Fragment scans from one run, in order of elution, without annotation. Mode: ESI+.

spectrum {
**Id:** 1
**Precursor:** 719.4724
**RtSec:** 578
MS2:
719.477 [100]
717.545 [11]
717.518 [12]
717.456 [9]
667.327 [21]
611.285 [11]
423.199 [15]
395.201 [14]
367.137 [19]
351.049 [10]
333.033 [15]
329.013 [10]
321.062 [10]
311.073 [17]
295.156 [11]
291.230 [10]
283.006 [17]
266.074 [10]
264.997 [11]
255.015 [13]
251.131 [9]
237.009 [10]
227.133 [11]
209.007 [9]
184.073 [78]
149.055 [9]
124.051 [10]
99.005 [14]
}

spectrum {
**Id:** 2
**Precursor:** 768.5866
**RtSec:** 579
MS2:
768.586 [21]
766.563 [14]
765.545 [4]
765.489 [8]
765.407 [5]
764.527 [4]
711.532 [7]
710.526 [14]
709.514 [32]
708.499 [9]
708.407 [5]
707.503 [13]
583.506 [6]
563.538 [15]
562.522 [4]
329.241 [13]
277.214 [4]
247.205 [6]
184.926 [4]
184.072 [100]
171.101 [4]
157.118 [5]
146.983 [14]
135.114 [4]
86.095 [6]
}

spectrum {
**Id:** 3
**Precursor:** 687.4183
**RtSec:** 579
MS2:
687.415 [100]
685.508 [13]
544.278 [6]
483.374 [14]
421.209 [6]
369.078 [6]
357.077 [8]
323.081 [7]
315.037 [19]
313.019 [29]
301.011 [8]
298.038 [7]
297.015 [15]
296.013 [8]
295.007 [42]
283.013 [8]
269.026 [7]
267.013 [12]
255.011 [10]
251.024 [7]
249.000 [39]
233.078 [6]
229.028 [7]
227.127 [6]
223.024 [17]
214.178 [6]
211.019 [11]
97.104 [6]
}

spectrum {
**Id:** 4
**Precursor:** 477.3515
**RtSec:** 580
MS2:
477.355 [100]
364.179 [6]
330.131 [7]
312.294 [7]
311.291 [6]
284.211 [9]
271.255 [6]
266.201 [8]
224.129 [7]
213.167 [7]
203.105 [7]
194.114 [6]
189.016 [10]
185.040 [7]
177.163 [6]
173.010 [6]
163.147 [7]
161.131 [10]
158.105 [9]
157.105 [8]
155.091 [6]
143.091 [6]
141.094 [7]
136.121 [9]
133.099 [6]
123.115 [15]
121.099 [6]
95.089 [12]
}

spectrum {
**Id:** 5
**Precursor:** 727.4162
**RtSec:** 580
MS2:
727.414 [100]
725.553 [3]
725.511 [3]
725.473 [3]
725.403 [7]
724.957 [4]
724.465 [5]
724.389 [11]
723.486 [4]
723.393 [6]
673.374 [3]
672.364 [7]
671.349 [5]
668.330 [3]
666.479 [3]
653.331 [3]
611.285 [3]
597.282 [4]
549.402 [2]
533.301 [4]
451.174 [3]
433.251 [3]
311.282 [2]
267.006 [3]
253.249 [3]
245.138 [3]
183.146 [3]
161.034 [3]
}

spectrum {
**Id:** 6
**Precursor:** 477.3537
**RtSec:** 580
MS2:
477.352 [100]
475.363 [14]
461.306 [7]
339.245 [6]
312.308 [6]
311.293 [13]
311.247 [7]
307.113 [10]
267.122 [8]
258.224 [8]
233.108 [7]
227.196 [6]
219.080 [6]
215.148 [6]
185.121 [8]
179.062 [8]
171.120 [7]
164.151 [11]
149.128 [6]
149.098 [8]
135.079 [7]
134.108 [10]
133.098 [15]
127.080 [7]
125.097 [8]
107.081 [8]
97.102 [9]
93.069 [6]
}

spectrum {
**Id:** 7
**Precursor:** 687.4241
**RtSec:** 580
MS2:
687.424 [73]
685.510 [10]
685.479 [9]
685.442 [8]
483.366 [10]
427.159 [7]
397.224 [8]
371.098 [10]
316.049 [15]
315.037 [46]
313.022 [43]
301.018 [8]
299.029 [7]
298.018 [7]
297.025 [100]
295.008 [47]
283.007 [10]
276.993 [10]
271.012 [9]
269.027 [23]
251.018 [21]
249.000 [39]
225.042 [19]
223.023 [25]
221.006 [9]
207.026 [21]
195.026 [9]
177.020 [15]
}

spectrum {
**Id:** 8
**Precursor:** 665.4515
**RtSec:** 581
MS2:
665.455 [100]
663.465 [12]
663.409 [18]
662.459 [5]
659.923 [4]
607.344 [5]
603.424 [3]
521.406 [3]
505.352 [9]
478.348 [7]
477.354 [8]
455.375 [7]
409.218 [16]
401.260 [3]
367.112 [3]
357.256 [6]
322.249 [3]
311.319 [3]
309.293 [4]
305.171 [3]
279.068 [5]
272.095 [4]
271.287 [3]
227.125 [4]
211.097 [9]
183.214 [4]
181.117 [3]
180.988 [7]
}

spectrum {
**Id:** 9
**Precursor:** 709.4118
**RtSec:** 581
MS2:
709.412 [100]
707.398 [39]
654.354 [3]
653.352 [11]
652.332 [2]
651.334 [6]
580.281 [2]
579.276 [5]
577.264 [2]
}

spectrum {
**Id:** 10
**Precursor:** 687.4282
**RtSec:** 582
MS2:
687.421 [52]
685.492 [9]
483.369 [5]
427.141 [4]
371.091 [12]
369.082 [4]
339.292 [6]
316.038 [8]
315.034 [75]
301.018 [11]
299.031 [4]
298.024 [12]
297.023 [100]
295.009 [17]
279.012 [10]
277.001 [8]
269.029 [9]
267.010 [9]
265.219 [6]
255.016 [6]
251.017 [8]
249.001 [10]
227.129 [10]
225.038 [23]
223.031 [6]
189.112 [8]
179.036 [7]
125.096 [5]
}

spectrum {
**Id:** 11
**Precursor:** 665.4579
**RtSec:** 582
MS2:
665.452 [100]
663.463 [27]
663.414 [28]
662.477 [6]
627.477 [5]
599.427 [8]
551.278 [6]
505.343 [17]
478.362 [5]
477.349 [27]
455.376 [5]
409.212 [10]
369.229 [6]
357.259 [24]
354.234 [5]
309.295 [4]
294.233 [5]
289.120 [4]
286.205 [4]
239.147 [6]
227.143 [4]
189.112 [6]
184.075 [5]
179.102 [4]
151.096 [4]
149.058 [5]
139.075 [7]
125.130 [5]
}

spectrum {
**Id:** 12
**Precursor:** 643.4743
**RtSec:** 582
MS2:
643.473 [18]
641.448 [21]
640.390 [10]
628.489 [9]
626.470 [15]
483.368 [36]
455.366 [11]
388.251 [8]
387.233 [27]
369.225 [38]
357.260 [8]
325.229 [8]
317.394 [9]
317.169 [21]
313.272 [31]
280.225 [8]
248.030 [9]
245.139 [17]
239.239 [16]
228.123 [13]
227.127 [100]
226.950 [9]
209.121 [9]
189.113 [39]
171.100 [12]
161.095 [8]
125.096 [13]
115.079 [8]
}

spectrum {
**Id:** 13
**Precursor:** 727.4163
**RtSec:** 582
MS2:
727.417 [53]
725.499 [6]
725.402 [43]
724.512 [8]
724.398 [100]
723.482 [7]
723.396 [27]
671.349 [7]
669.333 [5]
668.339 [11]
667.326 [9]
612.274 [6]
599.429 [5]
523.390 [5]
437.265 [4]
337.109 [8]
333.054 [4]
309.237 [5]
}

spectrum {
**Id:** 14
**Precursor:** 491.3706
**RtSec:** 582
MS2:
491.370 [47]
489.349 [10]
474.282 [6]
473.352 [8]
466.338 [7]
455.257 [9]
453.329 [8]
441.332 [6]
405.171 [7]
361.191 [9]
360.347 [8]
349.167 [6]
312.278 [7]
307.265 [9]
297.160 [6]
262.149 [6]
236.127 [14]
235.130 [100]
227.144 [6]
217.121 [6]
211.052 [7]
189.123 [10]
185.150 [7]
143.104 [22]
136.122 [10]
135.115 [7]
133.099 [7]
127.095 [8]
}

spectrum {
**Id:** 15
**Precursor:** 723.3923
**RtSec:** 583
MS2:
723.391 [100]
721.478 [2]
721.415 [4]
669.322 [1]
668.332 [6]
667.332 [19]
612.271 [1]
611.267 [4]
599.425 [1]
593.264 [2]
555.208 [2]
537.199 [1]
425.213 [1]
413.265 [1]
333.035 [2]
149.058 [1]
}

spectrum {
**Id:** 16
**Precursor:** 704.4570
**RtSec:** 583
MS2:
702.458 [4]
652.342 [5]
651.333 [16]
428.158 [4]
427.157 [12]
379.137 [7]
371.099 [20]
333.041 [7]
323.073 [7]
316.037 [12]
315.034 [100]
313.019 [14]
298.027 [15]
297.024 [96]
296.009 [6]
295.006 [13]
279.011 [6]
269.030 [9]
267.015 [15]
251.020 [9]
249.002 [10]
225.037 [11]
223.022 [7]
184.073 [6]
}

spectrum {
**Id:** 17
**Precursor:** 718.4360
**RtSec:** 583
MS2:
715.534 [9]
599.343 [13]
525.262 [10]
498.279 [11]
497.271 [28]
469.203 [10]
425.196 [7]
424.201 [27]
423.199 [100]
397.218 [16]
377.122 [7]
368.140 [7]
367.138 [29]
350.131 [7]
349.126 [11]
339.066 [7]
324.154 [10]
323.147 [42]
321.057 [6]
311.076 [13]
295.152 [27]
293.068 [10]
267.082 [17]
265.000 [7]
255.013 [7]
239.091 [16]
237.001 [19]
184.071 [23]
}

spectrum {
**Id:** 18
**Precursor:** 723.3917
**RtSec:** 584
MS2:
723.393 [100]
721.522 [2]
721.476 [2]
721.411 [4]
720.983 [1]
720.477 [2]
720.394 [1]
669.334 [2]
668.335 [8]
667.328 [13]
621.329 [3]
611.269 [6]
600.421 [1]
594.263 [1]
576.294 [1]
556.220 [1]
555.207 [2]
537.185 [2]
519.243 [1]
413.271 [8]
371.089 [1]
339.294 [1]
333.037 [3]
301.140 [2]
296.156 [1]
287.034 [1]
221.139 [1]
184.076 [3]
}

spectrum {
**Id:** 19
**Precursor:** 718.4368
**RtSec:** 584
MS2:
715.488 [20]
599.426 [16]
525.272 [38]
497.275 [39]
469.205 [15]
425.213 [21]
424.193 [36]
423.200 [100]
397.227 [41]
395.133 [16]
393.299 [28]
368.134 [20]
367.135 [38]
339.071 [15]
329.014 [15]
325.197 [38]
323.147 [72]
321.132 [15]
311.071 [47]
311.004 [47]
295.153 [55]
295.081 [13]
267.084 [30]
255.014 [37]
240.092 [16]
239.091 [40]
211.025 [25]
184.072 [57]
}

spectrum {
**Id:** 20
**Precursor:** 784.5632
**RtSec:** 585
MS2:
782.573 [71]
781.586 [10]
780.454 [13]
738.507 [13]
737.493 [9]
723.496 [10]
679.456 [13]
621.416 [11]
505.327 [10]
447.295 [16]
413.262 [28]
394.301 [16]
393.297 [47]
389.257 [16]
349.255 [12]
331.219 [10]
291.220 [13]
244.162 [20]
233.172 [13]
215.148 [9]
204.156 [9]
186.124 [15]
184.071 [100]
175.134 [62]
157.118 [8]
157.102 [10]
117.091 [22]
87.045 [8]
}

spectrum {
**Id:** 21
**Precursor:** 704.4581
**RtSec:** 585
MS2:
702.466 [7]
701.498 [10]
687.480 [6]
653.359 [8]
651.332 [23]
577.265 [5]
531.364 [6]
483.220 [5]
427.160 [11]
371.092 [11]
369.080 [9]
334.040 [6]
333.036 [8]
316.036 [7]
315.034 [74]
313.020 [22]
305.045 [5]
298.029 [10]
297.022 [100]
295.008 [24]
277.001 [5]
269.028 [10]
267.014 [16]
251.017 [11]
249.001 [7]
245.141 [5]
225.037 [12]
223.021 [13]
}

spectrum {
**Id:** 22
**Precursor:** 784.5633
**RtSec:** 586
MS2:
784.562 [61]
782.562 [51]
781.456 [22]
780.450 [14]
737.503 [22]
679.465 [18]
677.452 [15]
621.418 [22]
563.368 [16]
505.337 [30]
465.343 [15]
413.263 [15]
389.245 [30]
349.258 [14]
331.208 [16]
302.213 [16]
292.220 [15]
291.215 [45]
273.186 [27]
244.161 [22]
233.175 [75]
215.145 [25]
206.141 [16]
186.126 [34]
184.074 [100]
175.130 [56]
157.120 [26]
117.091 [72]
}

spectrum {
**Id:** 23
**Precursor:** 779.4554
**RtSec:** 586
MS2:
779.455 [100]
777.539 [5]
777.445 [3]
723.486 [7]
705.393 [5]
599.499 [5]
598.446 [6]
577.515 [7]
563.386 [5]
558.427 [5]
505.339 [4]
447.285 [11]
389.257 [8]
368.273 [4]
367.267 [5]
291.218 [6]
251.182 [4]
233.176 [20]
223.066 [3]
206.140 [4]
204.152 [4]
186.076 [4]
184.074 [5]
175.133 [26]
159.135 [4]
117.092 [17]
115.073 [11]
99.079 [5]
}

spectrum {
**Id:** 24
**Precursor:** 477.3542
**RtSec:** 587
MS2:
477.354 [100]
475.303 [1]
461.335 [2]
443.288 [1]
358.311 [1]
311.298 [1]
305.136 [1]
297.174 [1]
275.193 [2]
259.100 [1]
219.179 [2]
189.126 [2]
177.162 [1]
175.171 [1]
173.094 [2]
172.139 [2]
155.017 [2]
149.131 [1]
149.100 [1]
145.100 [2]
137.134 [2]
127.111 [1]
123.120 [4]
113.058 [1]
109.096 [2]
107.085 [4]
95.083 [2]
93.070 [2]
}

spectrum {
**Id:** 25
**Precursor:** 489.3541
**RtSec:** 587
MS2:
489.348 [16]
487.360 [14]
487.300 [6]
449.191 [4]
424.191 [8]
251.121 [5]
236.128 [7]
235.126 [22]
234.112 [19]
233.167 [7]
233.114 [100]
233.018 [7]
231.105 [5]
229.182 [5]
195.135 [7]
189.088 [5]
179.087 [5]
171.114 [7]
161.098 [6]
135.116 [16]
107.086 [8]
}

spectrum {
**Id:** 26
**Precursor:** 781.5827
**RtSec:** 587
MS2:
781.577 [18]
779.542 [12]
779.454 [100]
737.495 [18]
677.446 [10]
621.411 [14]
563.383 [13]
505.332 [22]
465.347 [18]
447.295 [20]
425.311 [12]
407.301 [22]
389.251 [11]
367.268 [9]
349.258 [17]
331.213 [16]
291.216 [33]
273.186 [11]
262.194 [15]
244.166 [19]
233.174 [48]
215.163 [11]
215.146 [12]
186.121 [16]
175.133 [72]
157.122 [26]
117.090 [44]
115.074 [18]
}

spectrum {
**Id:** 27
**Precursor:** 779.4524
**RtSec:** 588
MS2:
779.455 [100]
776.445 [6]
737.500 [5]
723.491 [10]
705.384 [10]
677.390 [7]
621.410 [11]
599.498 [9]
563.380 [8]
558.421 [8]
505.331 [11]
465.337 [6]
447.294 [9]
389.253 [10]
367.270 [21]
291.216 [21]
274.203 [6]
273.207 [6]
255.154 [7]
233.174 [23]
215.161 [6]
175.134 [37]
159.138 [7]
157.121 [14]
146.979 [6]
133.084 [7]
117.092 [35]
108.089 [8]
}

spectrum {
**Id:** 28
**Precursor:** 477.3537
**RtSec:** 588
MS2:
477.353 [100]
475.284 [2]
403.273 [2]
347.174 [3]
303.113 [2]
292.126 [2]
291.111 [4]
243.170 [3]
240.164 [3]
235.134 [3]
233.179 [2]
219.207 [2]
216.182 [2]
188.155 [2]
177.128 [2]
153.094 [3]
149.128 [3]
149.060 [3]
147.114 [5]
137.130 [3]
123.045 [2]
109.104 [3]
109.067 [3]
100.039 [3]
97.063 [3]
95.074 [2]
}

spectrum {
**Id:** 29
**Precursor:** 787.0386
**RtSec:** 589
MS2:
787.038 [100]
785.530 [8]
785.061 [9]
784.563 [16]
737.497 [9]
680.455 [6]
679.461 [11]
622.424 [7]
621.426 [11]
564.375 [10]
563.378 [18]
506.340 [9]
505.337 [22]
447.295 [15]
389.252 [21]
331.217 [9]
313.201 [7]
302.205 [8]
291.216 [8]
273.186 [11]
244.164 [9]
233.174 [21]
215.144 [12]
186.125 [17]
184.074 [48]
175.132 [14]
157.121 [7]
117.090 [12]
}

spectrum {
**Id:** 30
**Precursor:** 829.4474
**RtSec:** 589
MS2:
829.451 [100]
827.589 [29]
827.504 [12]
826.600 [16]
826.550 [7]
727.375 [16]
715.500 [6]
674.470 [6]
578.321 [6]
545.370 [9]
531.340 [8]
489.355 [7]
485.393 [7]
435.233 [9]
407.214 [11]
351.205 [6]
349.201 [6]
347.167 [6]
326.240 [6]
237.012 [6]
233.203 [6]
233.126 [7]
229.137 [6]
204.179 [8]
157.130 [6]
155.107 [6]
129.067 [7]
117.090 [6]
}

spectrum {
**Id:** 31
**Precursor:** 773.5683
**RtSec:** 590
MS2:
771.608 [18]
771.527 [21]
770.590 [9]
769.596 [8]
769.544 [7]
684.404 [7]
621.405 [10]
610.336 [16]
609.309 [16]
553.254 [12]
536.255 [12]
535.251 [26]
511.410 [7]
505.344 [9]
497.205 [7]
480.187 [10]
479.195 [18]
423.130 [23]
405.123 [9]
291.208 [11]
253.144 [7]
233.172 [15]
215.165 [10]
184.072 [100]
175.137 [16]
157.122 [26]
117.092 [26]
115.079 [8]
}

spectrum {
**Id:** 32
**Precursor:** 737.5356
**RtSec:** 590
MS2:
737.534 [17]
735.542 [18]
735.493 [28]
735.424 [21]
734.580 [20]
704.480 [10]
600.428 [16]
599.436 [25]
599.358 [9]
557.452 [12]
541.402 [9]
475.281 [9]
421.347 [19]
395.257 [11]
383.245 [10]
341.193 [9]
282.283 [9]
262.196 [11]
258.157 [9]
244.162 [10]
204.128 [14]
203.124 [13]
184.072 [100]
175.130 [17]
127.074 [9]
126.069 [10]
115.072 [10]
87.043 [10]
}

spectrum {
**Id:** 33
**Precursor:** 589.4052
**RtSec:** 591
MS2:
589.406 [100]
587.547 [10]
587.379 [8]
527.369 [4]
433.358 [4]
416.315 [4]
372.359 [5]
333.206 [4]
333.166 [8]
317.187 [4]
307.188 [7]
307.145 [4]
295.235 [5]
277.211 [4]
251.131 [4]
249.129 [4]
203.115 [3]
177.089 [4]
175.145 [5]
163.111 [4]
159.117 [5]
157.158 [4]
152.115 [4]
136.083 [4]
133.091 [4]
123.081 [4]
109.099 [5]
107.047 [4]
}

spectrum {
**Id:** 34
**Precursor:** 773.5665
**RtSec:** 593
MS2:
771.598 [16]
771.541 [14]
770.593 [18]
683.381 [8]
679.464 [7]
639.473 [7]
610.331 [11]
609.322 [7]
563.372 [8]
535.252 [8]
505.324 [7]
479.192 [8]
447.294 [7]
425.312 [7]
410.267 [7]
339.073 [7]
291.220 [8]
273.182 [7]
233.172 [11]
227.126 [7]
210.126 [7]
184.073 [100]
177.131 [6]
175.131 [6]
147.010 [7]
117.091 [13]
115.072 [8]
99.082 [8]
}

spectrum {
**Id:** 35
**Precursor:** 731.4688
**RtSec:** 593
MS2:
731.466 [100]
729.563 [18]
729.502 [15]
599.417 [7]
556.438 [7]
511.405 [10]
478.367 [7]
477.382 [7]
473.212 [7]
452.227 [7]
434.273 [8]
411.296 [7]
361.161 [9]
329.257 [7]
325.029 [8]
307.046 [14]
277.200 [8]
235.130 [8]
227.137 [13]
223.137 [7]
190.101 [7]
184.074 [58]
164.921 [8]
121.112 [8]
109.067 [7]
97.076 [8]
94.062 [9]
85.102 [9]
}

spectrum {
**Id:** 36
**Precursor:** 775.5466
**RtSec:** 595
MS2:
773.615 [58]
773.559 [71]
773.490 [24]
772.653 [43]
772.621 [47]
771.599 [31]
771.490 [27]
683.396 [22]
609.313 [26]
593.484 [27]
563.321 [29]
536.255 [21]
480.190 [21]
479.186 [33]
423.130 [37]
382.266 [24]
367.069 [23]
363.231 [22]
321.059 [29]
291.210 [22]
243.153 [21]
233.175 [49]
215.164 [23]
212.165 [23]
184.071 [100]
175.133 [44]
157.105 [30]
99.083 [24]
}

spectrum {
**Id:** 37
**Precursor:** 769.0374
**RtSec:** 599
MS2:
766.581 [30]
766.524 [18]
766.433 [15]
765.534 [14]
765.439 [14]
709.511 [10]
599.414 [16]
505.333 [25]
493.165 [11]
453.261 [10]
417.247 [26]
359.198 [11]
319.207 [12]
287.180 [12]
279.186 [10]
233.181 [12]
233.147 [11]
229.140 [11]
221.137 [11]
204.151 [11]
203.126 [67]
200.122 [26]
184.071 [100]
175.132 [24]
163.102 [11]
126.066 [12]
117.091 [30]
101.097 [12]
}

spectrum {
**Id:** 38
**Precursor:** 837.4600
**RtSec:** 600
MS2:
837.463 [100]
835.664 [5]
835.582 [19]
835.474 [10]
835.430 [6]
834.658 [5]
834.610 [5]
834.469 [6]
833.491 [7]
819.569 [5]
768.583 [6]
737.393 [8]
735.396 [7]
676.821 [5]
668.944 [5]
533.383 [16]
521.376 [7]
491.374 [5]
427.183 [5]
407.137 [6]
400.326 [7]
341.178 [6]
332.997 [5]
325.197 [6]
221.142 [8]
184.072 [12]
163.075 [6]
113.061 [5]
}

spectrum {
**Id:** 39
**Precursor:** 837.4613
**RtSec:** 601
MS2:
837.459 [100]
835.588 [14]
835.540 [12]
835.480 [9]
834.579 [12]
834.518 [7]
803.549 [6]
782.577 [5]
782.415 [6]
771.506 [5]
769.591 [6]
736.368 [6]
665.443 [6]
565.340 [6]
535.409 [10]
534.389 [5]
533.376 [15]
335.233 [7]
328.225 [5]
291.219 [6]
271.261 [6]
259.126 [5]
211.136 [6]
184.071 [7]
177.176 [5]
146.985 [8]
99.081 [7]
95.085 [5]
}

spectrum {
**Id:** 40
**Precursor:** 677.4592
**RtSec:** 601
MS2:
677.461 [100]
675.475 [31]
675.453 [25]
674.536 [13]
674.488 [8]
628.374 [5]
561.395 [5]
535.263 [6]
506.416 [5]
506.355 [7]
505.345 [11]
479.480 [5]
468.372 [6]
422.215 [6]
419.245 [8]
365.135 [11]
317.211 [6]
296.186 [5]
296.160 [6]
292.126 [8]
253.104 [9]
236.144 [5]
233.111 [5]
233.075 [6]
211.084 [6]
149.058 [5]
125.097 [6]
110.107 [5]
}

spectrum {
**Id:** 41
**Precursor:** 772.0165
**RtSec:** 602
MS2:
772.015 [44]
769.588 [38]
769.536 [27]
769.466 [11]
768.592 [20]
737.510 [13]
609.316 [12]
581.338 [10]
535.255 [9]
533.376 [16]
533.328 [10]
511.400 [11]
479.259 [8]
472.256 [10]
389.255 [12]
332.186 [8]
283.171 [10]
258.163 [21]
233.174 [8]
228.132 [9]
200.124 [9]
185.119 [12]
184.072 [100]
176.147 [8]
175.130 [16]
117.088 [13]
115.069 [8]
99.079 [11]
}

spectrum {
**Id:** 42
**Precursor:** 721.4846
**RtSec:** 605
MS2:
721.485 [100]
719.570 [3]
719.495 [8]
718.940 [2]
718.485 [3]
683.501 [2]
651.478 [2]
535.385 [2]
534.382 [7]
533.380 [10]
532.451 [2]
512.393 [4]
438.212 [3]
437.214 [12]
435.211 [2]
418.246 [2]
398.217 [2]
349.285 [2]
335.176 [2]
309.241 [2]
297.174 [2]
267.124 [2]
228.133 [2]
227.131 [5]
211.094 [4]
184.072 [7]
159.094 [2]
151.113 [2]
}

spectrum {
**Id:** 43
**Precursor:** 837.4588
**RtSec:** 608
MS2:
837.461 [100]
835.570 [5]
835.483 [19]
834.565 [4]
834.508 [3]
833.576 [2]
807.538 [1]
781.394 [5]
641.345 [1]
640.333 [1]
539.274 [1]
533.385 [2]
482.209 [3]
477.286 [3]
429.386 [2]
379.137 [1]
367.339 [2]
351.082 [1]
337.110 [1]
293.207 [1]
262.194 [2]
251.124 [2]
209.187 [1]
207.112 [1]
180.108 [1]
177.092 [1]
175.132 [2]
133.102 [1]
}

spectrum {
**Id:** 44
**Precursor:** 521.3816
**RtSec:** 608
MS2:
521.378 [100]
519.438 [11]
519.398 [6]
519.340 [9]
518.481 [6]
517.314 [7]
506.459 [6]
491.393 [8]
434.337 [11]
270.312 [7]
262.155 [6]
243.143 [10]
235.135 [9]
172.137 [9]
171.134 [6]
167.076 [6]
147.121 [7]
131.084 [7]
127.107 [10]
}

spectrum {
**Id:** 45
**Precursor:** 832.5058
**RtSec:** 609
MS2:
830.578 [23]
829.619 [12]
829.574 [16]
828.594 [13]
781.520 [11]
641.331 [17]
640.333 [18]
639.336 [63]
583.278 [24]
566.267 [13]
563.275 [11]
538.275 [26]
537.269 [100]
503.336 [11]
482.221 [14]
481.220 [18]
453.132 [11]
442.118 [11]
435.197 [17]
425.141 [20]
407.129 [21]
381.139 [12]
351.067 [13]
341.017 [13]
335.150 [20]
307.080 [10]
295.010 [12]
279.081 [26]
}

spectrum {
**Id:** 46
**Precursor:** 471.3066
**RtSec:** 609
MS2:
471.302 [100]
468.397 [8]
451.339 [7]
283.259 [17]
249.113 [7]
213.251 [7]
212.230 [8]
212.136 [9]
169.083 [9]
151.072 [7]
111.080 [7]
109.063 [9]
}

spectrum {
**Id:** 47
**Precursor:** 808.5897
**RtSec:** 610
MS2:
808.589 [100]
806.577 [18]
806.528 [13]
805.595 [15]
795.547 [15]
737.495 [23]
679.450 [25]
677.443 [14]
675.428 [11]
621.417 [29]
563.374 [18]
541.394 [14]
505.331 [35]
503.318 [11]
483.345 [12]
447.287 [34]
389.250 [19]
387.231 [24]
349.259 [24]
313.197 [14]
291.220 [12]
233.176 [64]
215.165 [19]
184.074 [17]
175.132 [74]
157.122 [40]
117.091 [63]
115.074 [56]
}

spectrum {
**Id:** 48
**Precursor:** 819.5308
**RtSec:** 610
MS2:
817.563 [9]
817.064 [15]
816.561 [30]
816.060 [49]
815.564 [33]
727.428 [5]
597.294 [6]
541.226 [14]
485.164 [10]
467.155 [7]
429.103 [8]
412.094 [9]
411.091 [32]
373.038 [8]
356.034 [17]
355.029 [100]
353.013 [5]
337.016 [7]
309.021 [5]
}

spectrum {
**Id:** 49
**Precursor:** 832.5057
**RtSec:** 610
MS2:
830.572 [8]
829.628 [13]
829.579 [12]
781.399 [8]
641.341 [10]
640.336 [43]
639.335 [90]
612.345 [12]
611.352 [13]
538.270 [40]
537.266 [100]
481.206 [32]
453.142 [11]
451.161 [8]
437.206 [9]
435.200 [36]
407.130 [14]
382.151 [9]
377.089 [8]
367.024 [13]
351.072 [13]
351.001 [10]
335.146 [13]
333.205 [10]
325.089 [9]
323.077 [9]
295.010 [15]
279.084 [11]
}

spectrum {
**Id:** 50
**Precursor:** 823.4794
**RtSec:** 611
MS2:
823.479 [100]
821.563 [1]
821.470 [3]
819.536 [1]
769.423 [1]
768.416 [2]
767.422 [3]
693.356 [1]
412.097 [1]
411.091 [1]
357.036 [1]
356.032 [2]
355.027 [3]
184.074 [1]
}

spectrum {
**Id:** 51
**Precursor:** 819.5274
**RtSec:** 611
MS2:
817.549 [6]
817.065 [13]
816.561 [28]
816.062 [53]
815.556 [30]
767.415 [4]
541.226 [8]
497.272 [4]
485.162 [8]
467.151 [7]
429.097 [4]
412.095 [8]
411.088 [28]
373.038 [5]
356.031 [16]
355.029 [100]
337.015 [6]
309.021 [5]
}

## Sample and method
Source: Homo sapiens
Instrument: maXis
Study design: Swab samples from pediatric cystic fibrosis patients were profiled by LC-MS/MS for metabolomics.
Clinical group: pediatric cystic fibrosis
Method: maXis LC-MS/MS
Data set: Pediatric CF samples
Repository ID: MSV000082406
